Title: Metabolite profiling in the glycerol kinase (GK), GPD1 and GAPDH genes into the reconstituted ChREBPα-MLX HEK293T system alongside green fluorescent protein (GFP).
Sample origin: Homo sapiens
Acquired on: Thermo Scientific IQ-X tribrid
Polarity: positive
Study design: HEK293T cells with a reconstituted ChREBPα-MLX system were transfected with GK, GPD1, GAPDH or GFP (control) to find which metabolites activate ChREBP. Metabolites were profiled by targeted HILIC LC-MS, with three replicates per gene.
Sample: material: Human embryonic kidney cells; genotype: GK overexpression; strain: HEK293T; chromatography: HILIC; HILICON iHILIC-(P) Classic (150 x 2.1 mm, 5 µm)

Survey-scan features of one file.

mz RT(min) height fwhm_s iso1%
313.176 5.43 4.1e4 35 -
262.051 5.43 4.1e4 11 -
294.101 5.43 3.9e4 23 -
118.032 5.43 3.9e4 11 -
361.147 5.43 3.6e4 6 -
226.119 5.43 3.6e4 21 -
218.139 5.46 4.1e5 12 -
229.155 5.46 2.8e5 38 15
168.066 5.46 2.7e5 35 11
338.139 5.46 2.0e5 8 -
86.060 5.46 1.9e5 41 -
234.078 5.46 1.4e5 21 -
601.335 5.46 1.3e5 23 -
100.112 5.46 1.2e5 41 -
401.251 5.46 1.1e5 6 -
341.183 5.46 1.0e5 15 -
150.071 5.46 9.3e4 9 -
244.130 5.46 9.2e4 40 -
245.150 5.46 9.2e4 15 -
101.071 5.46 9.2e4 15 -
136.043 5.46 9.0e4 21 -
202.181 5.46 8.9e4 38 -
188.176 5.46 8.9e4 20 -
228.036 5.46 8.5e4 9 -
310.202 5.46 8.5e4 23 -
182.081 5.46 8.0e4 11 -
226.181 5.46 7.6e4 21 -
156.077 5.46 7.5e4 26 -
400.245 5.46 7.1e4 18 -
74.024 5.46 7.0e4 8 -
172.097 5.46 6.9e4 35 -
229.097 5.46 6.2e4 20 -
244.080 5.46 6.1e4 14 -
275.161 5.46 4.9e4 14 -
740.355 5.46 4.8e4 6 -
349.118 5.46 4.7e4 14 -
388.191 5.46 4.3e4 9 -
117.066 5.46 4.3e4 21 -
301.151 5.46 4.2e4 8 -
418.166 5.46 4.1e4 6 -
292.133 5.46 3.9e4 14 -
211.069 5.48 4.6e5 9 -
171.077 5.48 4.0e5 11 -
84.045 5.48 2.6e5 15 -
129.066 5.48 2.5e5 20 -
99.055 5.48 1.9e5 35 -
228.087 5.48 1.4e5 23 -
190.085 5.48 7.3e4 8 -
173.129 5.48 6.9e4 9 -
166.098 5.48 5.9e4 35 -
112.087 5.48 5.7e4 15 -
386.230 5.48 4.4e4 9 -
142.086 5.48 3.8e4 37 -
104.107 5.51 4.2e5 46 -
124.087 5.51 2.6e5 35 -
266.056 5.51 1.9e5 13 -
125.071 5.51 1.5e5 34 -
203.103 5.51 1.3e5 38 -
188.128 5.51 1.1e5 18 -
189.124 5.51 1.0e5 23 -
207.124 5.51 9.5e4 34 -
306.149 5.51 8.5e4 9 -
252.124 5.51 8.0e4 12 -
120.102 5.51 6.4e4 32 -
160.043 5.51 5.9e4 14 -
184.043 5.51 5.6e4 6 -
151.097 5.51 4.9e4 33 -
262.111 5.51 4.7e4 9 -
145.097 5.51 4.6e4 10 -
218.103 5.51 4.0e4 15 -
186.149 5.51 3.9e4 8 -
367.198 5.51 3.8e4 14 -
250.051 5.53 6.5e5 20 8
119.016 5.53 2.1e5 20 -
248.125 5.53 1.9e5 9 -
231.098 5.53 1.4e5 9 -
393.178 5.53 1.3e5 6 -
255.109 5.53 1.0e5 9 -
212.165 5.53 9.0e4 24 -
332.183 5.53 8.9e4 18 -
221.114 5.53 7.9e4 10 -
315.167 5.53 6.7e4 17 -
455.182 5.53 6.6e4 9 -
378.134 5.53 5.5e4 6 -
416.186 5.53 3.7e4 7 -
282.049 5.56 2.4e5 10 -
158.084 5.56 2.0e5 7 -
191.103 5.56 6.1e4 20 -
174.124 5.58 3.3e5 9 -
487.180 5.58 1.1e5 7 -
266.075 5.58 5.5e4 6 -
154.086 5.58 4.2e4 29 -
228.117 5.58 3.9e4 12 -
220.118 5.61 5.3e5 12 -
312.112 5.61 4.8e5 10 12
127.123 5.61 2.9e5 9 -
146.060 5.61 2.7e5 12 -
175.087 5.61 2.7e5 10 -
227.064 5.61 2.3e5 11 -
232.155 5.61 2.2e5 11 -
